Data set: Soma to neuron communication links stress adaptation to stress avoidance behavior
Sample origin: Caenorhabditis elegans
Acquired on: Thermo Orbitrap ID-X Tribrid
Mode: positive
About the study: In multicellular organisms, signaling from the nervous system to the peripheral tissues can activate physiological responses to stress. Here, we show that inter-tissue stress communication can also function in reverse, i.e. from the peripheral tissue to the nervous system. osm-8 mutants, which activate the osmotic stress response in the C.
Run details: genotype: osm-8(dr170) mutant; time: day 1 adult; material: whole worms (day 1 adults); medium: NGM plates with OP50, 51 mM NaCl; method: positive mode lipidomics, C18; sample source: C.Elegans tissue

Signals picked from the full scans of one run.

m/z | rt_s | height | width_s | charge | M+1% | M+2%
343.248 | 85 | 1.1e5 | 17 | - | - | -
287.200 | 85 | 9.9e4 | 6 | - | - | -
454.352 | 85 | 9.2e4 | 11 | - | - | -
309.242 | 86 | 4.7e5 | 30 | 1 | 19 | -
429.227 | 86 | 3.0e5 | 12 | 1 | 29 | -
267.159 | 86 | 2.7e5 | 437 | - | - | -
546.270 | 86 | 2.3e5 | 6 | - | - | -
322.238 | 86 | 1.9e5 | 12 | - | - | -
426.321 | 86 | 1.8e5 | 36 | - | - | -
305.211 | 86 | 1.7e5 | 15 | - | - | -
518.275 | 86 | 1.6e5 | 8 | - | - | -
832.390 | 86 | 1.4e5 | 14 | - | - | -
393.300 | 86 | 1.1e5 | 43 | - | - | -
788.363 | 86 | 1.1e5 | 17 | - | - | -
466.292 | 86 | 1.0e5 | 6 | - | - | -
335.221 | 86 | 8.9e4 | 38 | - | - | -
532.348 | 86 | 8.9e4 | 6 | - | - | -
436.290 | 86 | 8.7e4 | 46 | - | - | -
349.236 | 86 | 8.3e4 | 29 | - | - | -
359.179 | 88 | 4.6e5 | 17 | 1 | 22 | -
307.263 | 88 | 4.1e5 | 23 | 1 | 23 | -
368.316 | 88 | 2.4e5 | 17 | - | - | -
370.332 | 88 | 1.5e5 | 47 | - | - | -
490.243 | 88 | 1.4e5 | 9 | - | - | -
395.315 | 88 | 1.4e5 | 35 | - | - | -
391.320 | 88 | 1.0e5 | 30 | - | - | -
536.307 | 88 | 9.4e4 | 39 | - | - | -
625.442 | 89 | 5.9e5 | 9 | 1 | 40 | -
1051.715 | 89 | 5.5e5 | 12 | 1 | 61 | 24
351.578 | 89 | 1.8e5 | 11 | - | - | -
478.265 | 89 | 1.4e5 | 147 | - | - | -
353.157 | 89 | 1.2e5 | 111 | - | - | -
345.152 | 89 | 1.1e5 | 119 | - | - | -
650.366 | 89 | 1.1e5 | 20 | - | - | -
354.285 | 89 | 1.1e5 | 8 | - | - | -
276.144 | 89 | 1.0e5 | 129 | - | - | -
744.338 | 89 | 9.9e4 | 6 | - | - | -
457.241 | 89 | 9.2e4 | 100 | - | - | -
584.306 | 91 | 4.1e5 | 11 | 1 | 42 | -
561.230 | 91 | 3.8e5 | 9 | 1 | 29 | -
564.338 | 91 | 2.6e5 | 15 | - | - | -
325.201 | 91 | 2.5e5 | 318 | - | - | -
540.374 | 91 | 1.9e5 | 12 | - | - | -
597.302 | 91 | 1.6e5 | 11 | - | - | -
626.353 | 91 | 1.5e5 | 11 | - | - | -
288.290 | 91 | 1.4e5 | 9 | - | - | -
305.247 | 91 | 1.4e5 | 40 | - | - | -
369.188 | 91 | 1.3e5 | 144 | - | - | -
286.165 | 91 | 9.7e4 | 108 | - | - | -
311.258 | 92 | 2.9e5 | 27 | - | - | -
341.157 | 92 | 1.8e5 | 141 | - | - | -
496.303 | 92 | 1.6e5 | 9 | - | - | -
516.307 | 92 | 1.4e5 | 8 | - | - | -
444.259 | 92 | 1.3e5 | 53 | - | - | -
420.223 | 92 | 1.3e5 | 135 | - | - | -
562.322 | 92 | 1.1e5 | 30 | - | - | -
289.165 | 92 | 1.1e5 | 117 | - | - | -
303.232 | 92 | 8.8e4 | 9 | - | - | -
366.212 | 92 | 8.3e4 | 21 | - | - | -
318.191 | 94 | 8.1e5 | 637 | - | - | -
336.202 | 94 | 4.5e5 | 478 | - | - | -
325.274 | 94 | 3.4e5 | 49 | - | - | -
253.216 | 94 | 2.5e5 | 49 | - | - | -
576.369 | 94 | 2.4e5 | 17 | 2 | 66 | -
613.406 | 94 | 2.3e5 | 8 | - | - | -
316.175 | 94 | 2.3e5 | 491 | - | - | -
255.123 | 94 | 2.2e5 | 233 | - | - | -
301.165 | 94 | 2.0e5 | 260 | - | - | -
523.313 | 94 | 1.7e5 | 12 | - | - | -
474.306 | 94 | 1.6e5 | 39 | - | - | -
339.141 | 94 | 1.6e5 | 134 | - | - | -
534.289 | 94 | 1.6e5 | 18 | - | - | -
309.279 | 94 | 1.5e5 | 35 | - | - | -
506.258 | 94 | 1.4e5 | 17 | - | - | -
260.149 | 94 | 1.3e5 | 128 | - | - | -
268.227 | 94 | 1.0e5 | 27 | - | - | -
489.230 | 94 | 1.0e5 | 17 | - | - | -
319.263 | 94 | 9.6e4 | 21 | - | - | -
251.201 | 95 | 7.7e5 | 14 | 1 | 19 | -
283.154 | 95 | 2.3e5 | 535 | - | - | -
443.263 | 95 | 9.8e4 | 108 | - | - | -
361.195 | 97 | 2.2e5 | 23 | - | - | -
587.332 | 97 | 1.6e5 | 14 | - | - | -
352.197 | 97 | 1.6e5 | 198 | - | - | -
288.217 | 97 | 1.4e5 | 14 | - | - | -
536.343 | 97 | 1.1e5 | 41 | - | - | -
421.263 | 97 | 9.9e4 | 47 | - | - | -
382.332 | 97 | 9.6e4 | 33 | - | - | -
273.170 | 97 | 8.5e4 | 23 | - | - | -
350.254 | 97 | 8.4e4 | 29 | - | - | -
408.223 | 98 | 2.4e5 | 138 | - | - | -
455.225 | 98 | 1.4e5 | 134 | - | - | -
320.170 | 98 | 1.1e5 | 114 | - | - | -
518.333 | 98 | 1.0e5 | 27 | - | - | -
274.201 | 98 | 1.0e5 | 27 | - | - | -
266.150 | 100 | 7.2e5 | 11 | - | - | -
334.186 | 100 | 7.0e5 | 640 | - | - | -
525.281 | 100 | 4.8e5 | 9 | 1 | 38 | -
696.387 | 100 | 2.8e5 | 26 | 1 | 44 | -
711.406 | 100 | 2.0e5 | 17 | 1 | 65 | -
402.285 | 100 | 1.8e5 | 52 | - | - | -
376.197 | 100 | 1.7e5 | 164 | - | - | -
321.279 | 100 | 1.6e5 | 18 | - | - | -
559.301 | 100 | 1.6e5 | 15 | - | - | -
516.243 | 100 | 1.5e5 | 12 | - | - | -
327.141 | 100 | 1.4e5 | 138 | - | - | -
323.146 | 100 | 1.3e5 | 58 | - | - | -
505.184 | 100 | 1.3e5 | 11 | - | - | -
381.188 | 100 | 1.3e5 | 128 | - | - | -
459.220 | 100 | 1.2e5 | 97 | - | - | -
588.337 | 100 | 1.1e5 | 15 | - | - | -
483.256 | 100 | 9.9e4 | 96 | - | - | -
387.199 | 100 | 9.9e4 | 105 | - | - | -
438.233 | 100 | 9.1e4 | 32 | - | - | -
410.275 | 100 | 8.6e4 | 32 | - | - | -
394.207 | 100 | 8.5e4 | 14 | - | - | -
339.180 | 100 | 8.4e4 | 27 | - | - | -
423.347 | 100 | 8.4e4 | 26 | - | - | -
263.085 | 101 | 4.7e5 | 12 | - | - | -
457.277 | 101 | 4.0e5 | 14 | - | - | -
302.196 | 101 | 3.4e5 | 587 | - | - | -
510.270 | 101 | 3.4e5 | 9 | - | - | -
568.348 | 101 | 2.7e5 | 11 | - | - | -
458.293 | 101 | 2.0e5 | 8 | - | - | -
540.317 | 101 | 1.9e5 | 6 | - | - | -
480.353 | 101 | 1.8e5 | 11 | - | - | -
526.300 | 101 | 1.6e5 | 9 | - | - | -
327.217 | 101 | 1.2e5 | 52 | - | - | -
441.247 | 101 | 1.0e5 | 108 | - | - | -
325.163 | 101 | 1.0e5 | 100 | - | - | -
470.384 | 101 | 9.9e4 | 47 | - | - | -
484.277 | 101 | 9.3e4 | 8 | - | - | -
526.431 | 101 | 9.1e4 | 12 | - | - | -
494.260 | 101 | 8.8e4 | 102 | - | - | -
386.217 | 101 | 8.7e4 | 26 | - | - | -
384.311 | 103 | 5.5e5 | 9 | 1 | 19 | -
857.464 | 103 | 2.7e5 | 9 | 1 | 43 | -
442.258 | 103 | 2.7e5 | 14 | - | - | -
294.206 | 103 | 2.1e5 | 14 | - | - | -
290.196 | 103 | 2.0e5 | 50 | - | - | -
390.285 | 103 | 1.5e5 | 49 | - | - | -
506.333 | 103 | 1.4e5 | 41 | - | - | -
455.171 | 103 | 1.2e5 | 11 | - | - | -
271.115 | 103 | 1.2e5 | 106 | - | - | -
429.236 | 103 | 9.1e4 | 14 | - | - | -
1053.721 | 103 | 9.0e4 | 11 | - | - | -
388.242 | 104 | 4.6e5 | 11 | 1 | 28 | -
330.191 | 104 | 2.0e5 | 456 | - | - | -
251.128 | 104 | 1.8e5 | 17 | - | - | -
414.227 | 104 | 1.6e5 | 11 | - | - | -
349.274 | 104 | 1.5e5 | 74 | - | - | -
491.287 | 104 | 1.4e5 | 15 | - | - | -
399.237 | 104 | 1.1e5 | 111 | - | - | -
277.180 | 104 | 1.0e5 | 30 | - | - | -
340.292 | 104 | 9.8e4 | 20 | - | - | -
471.220 | 104 | 8.8e4 | 96 | - | - | -
474.342 | 104 | 8.6e4 | 36 | - | - | -
424.342 | 104 | 8.5e4 | 20 | - | - | -
367.321 | 106 | 2.5e5 | 20 | - | - | -
384.347 | 106 | 2.5e5 | 21 | - | - | -
446.326 | 106 | 2.1e5 | 9 | - | - | -
255.232 | 106 | 1.4e5 | 18 | - | - | -
412.379 | 106 | 1.2e5 | 17 | - | - | -
287.149 | 106 | 1.0e5 | 132 | - | - | -
450.204 | 107 | 4.5e5 | 11 | - | - | -
491.231 | 107 | 2.4e5 | 8 | - | - | -
253.144 | 107 | 1.7e5 | 272 | - | - | -
520.283 | 107 | 1.4e5 | 11 | - | - | -
298.347 | 107 | 1.4e5 | 9 | - | - | -
452.201 | 107 | 1.2e5 | 9 | - | - | -
425.112 | 107 | 1.1e5 | 15 | - | - | -
271.227 | 107 | 1.0e5 | 24 | - | - | -
309.131 | 107 | 9.7e4 | 120 | - | - | -
464.322 | 107 | 9.2e4 | 26 | - | - | -
267.232 | 109 | 6.9e5 | 24 | 1 | 22 | -
265.216 | 109 | 4.5e5 | 32 | 1 | 23 | -
294.861 | 109 | 1.3e5 | 27 | - | - | -
904.551 | 109 | 1.2e5 | 12 | - | - | -
572.437 | 109 | 1.1e5 | 11 | - | - | -
410.363 | 109 | 8.8e4 | 11 | - | - | -
468.405 | 109 | 8.5e4 | 11 | - | - | -
323.258 | 110 | 8.5e5 | 20 | 1 | 21 | -
480.308 | 110 | 6.7e5 | 11 | 1 | 25 | -
564.306 | 110 | 2.8e5 | 12 | 1 | 33 | -
322.186 | 110 | 2.7e5 | 148 | - | - | -
397.183 | 110 | 1.7e5 | 114 | - | - | -
528.411 | 110 | 1.6e5 | 15 | - | - | -
347.226 | 110 | 1.1e5 | 47 | - | - | -
367.211 | 110 | 9.4e4 | 102 | - | - | -
508.275 | 110 | 9.3e4 | 49 | - | - | -
520.347 | 110 | 9.2e4 | 35 | - | - | -
518.296 | 110 | 8.8e4 | 87 | - | - | -
372.311 | 112 | 1.5e5 | 44 | - | - | -
297.170 | 112 | 1.5e5 | 160 | - | - | -
428.337 | 112 | 1.3e5 | 99 | - | - | -
488.285 | 112 | 1.3e5 | 46 | - | - | -
416.228 | 112 | 1.2e5 | 144 | - | - | -
300.253 | 112 | 1.0e5 | 33 | - | - | -
672.387 | 112 | 1.0e5 | 20 | - | - | -
504.353 | 112 | 8.4e4 | 20 | - | - | -
640.361 | 113 | 6.5e5 | 21 | 1 | 37 | -
274.165 | 113 | 3.1e5 | 237 | - | - | -
1121.721 | 113 | 2.9e5 | 15 | 1 | 71 | 29
374.327 | 113 | 1.9e5 | 11 | - | - | -
510.291 | 113 | 1.2e5 | 137 | - | - | -
410.327 | 113 | 1.0e5 | 20 | - | - | -
280.954 | 113 | 9.5e4 | 80 | - | - | -
372.202 | 113 | 9.3e4 | 108 | - | - | -
405.268 | 113 | 9.1e4 | 9 | - | - | -
530.296 | 113 | 9.0e4 | 15 | - | - | -
491.797 | 113 | 9.0e4 | 12 | - | - | -
484.384 | 115 | 2.0e5 | 15 | - | - | -
385.183 | 115 | 2.0e5 | 119 | - | - | -
272.149 | 115 | 2.0e5 | 256 | - | - | -
340.285 | 115 | 1.9e5 | 20 | - | - | -
374.579 | 115 | 1.3e5 | 9 | - | - | -
282.243 | 115 | 1.2e5 | 14 | - | - | -
274.217 | 115 | 1.1e5 | 11 | - | - | -
386.217 | 115 | 9.5e4 | 18 | - | - | -
413.178 | 115 | 8.8e4 | 39 | - | - | -
404.301 | 115 | 8.3e4 | 43 | - | - | -
357.215 | 116 | 6.6e5 | 8 | 2 | 31 | -
392.228 | 116 | 4.5e5 | 567 | - | - | -
735.404 | 116 | 4.5e5 | 9 | 1 | 41 | -
645.938 | 116 | 3.2e5 | 15 | 2 | 68 | -
396.332 | 116 | 2.6e5 | 15 | - | - | -
440.358 | 116 | 2.4e5 | 17 | - | - | -
411.310 | 116 | 1.1e5 | 18 | - | - | -
516.317 | 116 | 8.6e4 | 26 | - | - | -
409.219 | 116 | 8.5e4 | 47 | - | - | -
335.279 | 118 | 2.6e5 | 15 | - | - | -
430.961 | 118 | 2.1e5 | 17 | 3 | 66 | -
313.144 | 118 | 1.7e5 | 12 | - | - | -
286.274 | 118 | 1.3e5 | 14 | - | - | -
268.263 | 118 | 1.3e5 | 8 | - | - | -
377.305 | 118 | 1.1e5 | 102 | - | - | -
355.211 | 118 | 1.0e5 | 132 | - | - | -
379.216 | 120 | 2.5e5 | 179 | - | - | -
352.306 | 120 | 2.4e5 | 12 | - | - | -
476.277 | 120 | 2.0e5 | 15 | 1 | 40 | -
605.892 | 120 | 1.3e5 | 35 | - | - | -
373.262 | 120 | 1.2e5 | 9 | - | - | -
289.154 | 120 | 9.3e4 | 6 | - | - | -
654.377 | 120 | 8.5e4 | 17 | - | - | -
291.253 | 121 | 6.3e5 | 14 | 1 | 17 | -
269.248 | 121 | 4.9e5 | 17 | 1 | 23 | -
468.308 | 121 | 4.1e5 | 9 | 1 | 22 | -
328.204 | 121 | 3.1e5 | 12 | - | - | -
286.157 | 121 | 2.4e5 | 12 | - | - | -
506.323 | 121 | 1.8e5 | 11 | - | - | -
411.199 | 121 | 9.2e4 | 87 | - | - | -
652.382 | 121 | 8.7e4 | 11 | - | - | -
334.178 | 123 | 4.6e5 | 12 | 1 | 24 | 38
308.280 | 123 | 2.3e5 | 14 | - | - | -
698.403 | 123 | 1.5e5 | 33 | 1 | 52 | -
336.311 | 123 | 1.4e5 | 15 | - | - | -
736.418 | 124 | 9.2e4 | 15 | - | - | -
398.363 | 124 | 8.9e4 | 24 | - | - | -
605.390 | 126 | 1.4e5 | 35 | - | - | -
318.243 | 126 | 1.2e5 | 9 | - | - | -
666.377 | 127 | 3.2e5 | 21 | 1 | 36 | -
349.241 | 127 | 1.9e5 | 14 | - | - | -
616.360 | 127 | 1.7e5 | 23 | 1 | 44 | -
426.262 | 127 | 9.4e4 | 6 | - | - | -
395.100 | 129 | 3.4e5 | 15 | - | - | -
313.237 | 129 | 2.1e5 | 44 | - | - | -
326.269 | 129 | 1.4e5 | 26 | - | - | -
798.391 | 129 | 1.3e5 | 11 | - | - | -
303.193 | 129 | 1.2e5 | 17 | - | - | -
292.225 | 129 | 1.0e5 | 9 | - | - | -
452.277 | 130 | 3.0e5 | 9 | 1 | 27 | -
279.169 | 130 | 1.9e5 | 11 | - | - | -
331.248 | 130 | 1.6e5 | 9 | - | - | -
366.264 | 130 | 1.5e5 | 24 | - | - | -
338.233 | 130 | 1.3e5 | 12 | - | - | -
259.190 | 130 | 1.2e5 | 9 | - | - | -
682.371 | 130 | 9.2e4 | 15 | - | - | -
399.251 | 132 | 8.7e5 | 12 | 1 | 22 | -
332.331 | 132 | 5.5e5 | 11 | 1 | 23 | -
502.293 | 132 | 4.4e5 | 8 | - | - | -
377.127 | 132 | 1.6e5 | 12 | - | - | -
397.095 | 132 | 1.5e5 | 15 | - | - | -
294.243 | 132 | 1.2e5 | 24 | - | - | -
630.479 | 132 | 1.2e5 | 20 | - | - | -
301.130 | 132 | 1.1e5 | 11 | - | - | -
265.144 | 132 | 8.4e4 | 61 | - | - | -
258.243 | 133 | 3.6e5 | 11 | - | - | -
566.318 | 133 | 9.9e4 | 122 | - | - | -
566.344 | 133 | 9.6e4 | 11 | - | - | -
604.360 | 133 | 9.0e4 | 36 | - | - | -
586.453 | 135 | 1.7e5 | 21 | 1 | 31 | -
386.326 | 135 | 1.4e5 | 15 | - | - | -
542.426 | 136 | 2.5e5 | 21 | 1 | 32 | -
391.321 | 136 | 2.3e5 | 23 | - | - | -
692.392 | 136 | 1.8e5 | 18 | - | - | -
812.421 | 136 | 1.4e5 | 8 | - | - | -
634.370 | 136 | 1.3e5 | 21 | - | - | -
588.338 | 136 | 9.8e4 | 12 | - | - | -
420.295 | 136 | 9.6e4 | 97 | - | - | -
295.263 | 138 | 3.6e5 | 23 | - | - | -
351.253 | 138 | 2.0e5 | 35 | - | - | -
275.237 | 138 | 1.2e5 | 11 | - | - | -
320.258 | 138 | 1.1e5 | 9 | - | - | -
474.342 | 138 | 9.9e4 | 59 | - | - | -
295.152 | 138 | 8.3e4 | 27 | - | - | -
440.277 | 139 | 3.2e5 | 8 | - | - | -
498.400 | 139 | 3.1e5 | 23 | 1 | 35 | -
492.280 | 139 | 2.1e5 | 604 | - | - | -
598.884 | 139 | 1.5e5 | 17 | - | - | -
520.817 | 139 | 1.3e5 | 29 | 2 | 63 | -
482.296 | 139 | 1.3e5 | 116 | - | - | -
636.386 | 139 | 1.2e5 | 14 | - | - | -
444.368 | 139 | 9.4e4 | 12 | - | - | -
316.248 | 139 | 9.1e4 | 61 | - | - | -
324.202 | 139 | 9.1e4 | 79 | - | - | -
508.312 | 139 | 8.9e4 | 61 | - | - | -
331.175 | 139 | 8.3e4 | 108 | - | - | -
454.374 | 141 | 3.7e5 | 23 | 1 | 25 | -
294.191 | 141 | 1.6e5 | 85 | - | - | -
424.342 | 141 | 1.3e5 | 9 | - | - | -
1040.627 | 141 | 1.3e5 | 17 | - | - | -
365.305 | 141 | 1.1e5 | 99 | - | - | -
396.347 | 141 | 9.0e4 | 32 | - | - | -
392.288 | 141 | 8.2e4 | 41 | - | - | -
502.292 | 142 | 5.8e5 | 8 | 1 | 27 | -
300.326 | 142 | 3.1e5 | 11 | - | - | -
706.408 | 142 | 1.5e5 | 17 | - | - | -
504.317 | 142 | 1.4e5 | 36 | - | - | -
536.307 | 142 | 8.9e4 | 14 | - | - | -
642.377 | 144 | 3.7e5 | 23 | 1 | 36 | -
682.408 | 144 | 3.1e5 | 17 | 1 | 41 | -
415.303 | 144 | 9.8e4 | 17 | - | - | -
401.178 | 144 | 8.7e4 | 87 | - | - | -
516.317 | 144 | 8.5e4 | 9 | - | - | -
410.348 | 145 | 4.2e5 | 17 | 1 | 21 | -
349.295 | 145 | 4.0e5 | 15 | 1 | 25 | 55
394.353 | 145 | 1.2e5 | 30 | - | - | -
357.152 | 145 | 1.0e5 | 120 | - | - | -
410.275 | 145 | 9.6e4 | 56 | - | - | -
406.207 | 145 | 8.7e4 | 59 | - | - | -
513.809 | 147 | 3.1e5 | 8 | 2 | 64 | -
337.274 | 147 | 2.8e5 | 17 | - | - | -
674.402 | 147 | 2.3e5 | 14 | 1 | 42 | -
1026.611 | 147 | 2.0e5 | 8 | - | - | -
311.146 | 147 | 1.5e5 | 141 | - | - | -
302.160 | 147 | 1.4e5 | 76 | - | - | -
508.275 | 147 | 1.0e5 | 75 | - | - | -
593.364 | 147 | 9.4e4 | 32 | - | - | -
366.321 | 148 | 3.2e5 | 15 | - | - | -
581.379 | 148 | 1.7e5 | 8 | - | - | -
443.225 | 148 | 1.3e5 | 132 | - | - | -
490.265 | 148 | 1.3e5 | 88 | - | - | -
272.295 | 148 | 1.3e5 | 8 | - | - | -
371.277 | 148 | 1.2e5 | 24 | - | - | -
446.238 | 148 | 1.2e5 | 67 | - | - | -
380.239 | 148 | 9.9e4 | 9 | - | - | -
350.254 | 148 | 9.6e4 | 59 | - | - | -
486.343 | 148 | 9.4e4 | 50 | - | - | -
750.416 | 148 | 8.8e4 | 9 | - | - | -
404.301 | 148 | 8.8e4 | 33 | - | - | -
363.289 | 148 | 8.5e4 | 29 | - | - | -
516.353 | 148 | 8.5e4 | 18 | - | - | -
296.258 | 150 | 3.0e5 | 12 | - | - | -
327.250 | 150 | 2.8e5 | 15 | - | - | -
322.295 | 150 | 2.8e5 | 15 | - | - | -
416.300 | 150 | 1.8e5 | 64 | - | - | -
542.322 | 150 | 1.7e5 | 9 | - | - | -
466.301 | 150 | 1.4e5 | 30 | - | - | -
436.290 | 150 | 9.6e4 | 62 | - | - | -
566.344 | 150 | 8.9e4 | 9 | - | - | -
426.233 | 150 | 8.5e4 | 36 | - | - | -
350.326 | 151 | 2.8e5 | 14 | - | - | -
440.277 | 151 | 2.1e5 | 8 | - | - | -
261.242 | 151 | 1.6e5 | 23 | - | - | -
332.170 | 151 | 1.4e5 | 143 | - | - | -
520.312 | 151 | 1.4e5 | 61 | - | - | -
335.189 | 151 | 1.3e5 | 137 | - | - | -
315.180 | 151 | 1.3e5 | 81 | - | - | -
434.311 | 151 | 1.1e5 | 61 | - | - | -
336.238 | 151 | 9.7e4 | 114 | - | - | -
739.971 | 151 | 9.3e4 | 35 | 2 | 120 | -
258.222 | 153 | 5.0e5 | 11 | 1 | 18 | -
502.274 | 153 | 1.8e5 | 11 | - | - | -
291.232 | 153 | 1.6e5 | 23 | - | - | -
680.413 | 153 | 9.2e4 | 8 | - | - | -
678.478 | 153 | 9.1e4 | 6 | - | - | -
580.360 | 154 | 3.2e5 | 15 | 1 | 36 | -
326.378 | 154 | 2.0e5 | 11 | - | - | -
842.453 | 154 | 2.0e5 | 9 | - | - | -
600.468 | 154 | 1.6e5 | 21 | - | - | -
668.392 | 154 | 1.6e5 | 27 | - | - | -
644.494 | 154 | 1.2e5 | 17 | - | - | -
273.185 | 154 | 1.2e5 | 6 | - | - | -
692.413 | 154 | 1.2e5 | 8 | - | - | -
449.295 | 154 | 1.1e5 | 33 | - | - | -
1309.789 | 154 | 1.0e5 | 14 | - | - | -
502.337 | 154 | 1.0e5 | 103 | - | - | -
372.347 | 156 | 4.6e5 | 12 | - | - | -
622.371 | 156 | 3.5e5 | 9 | 1 | 50 | -
655.398 | 156 | 2.9e5 | 27 | 2 | 76 | -
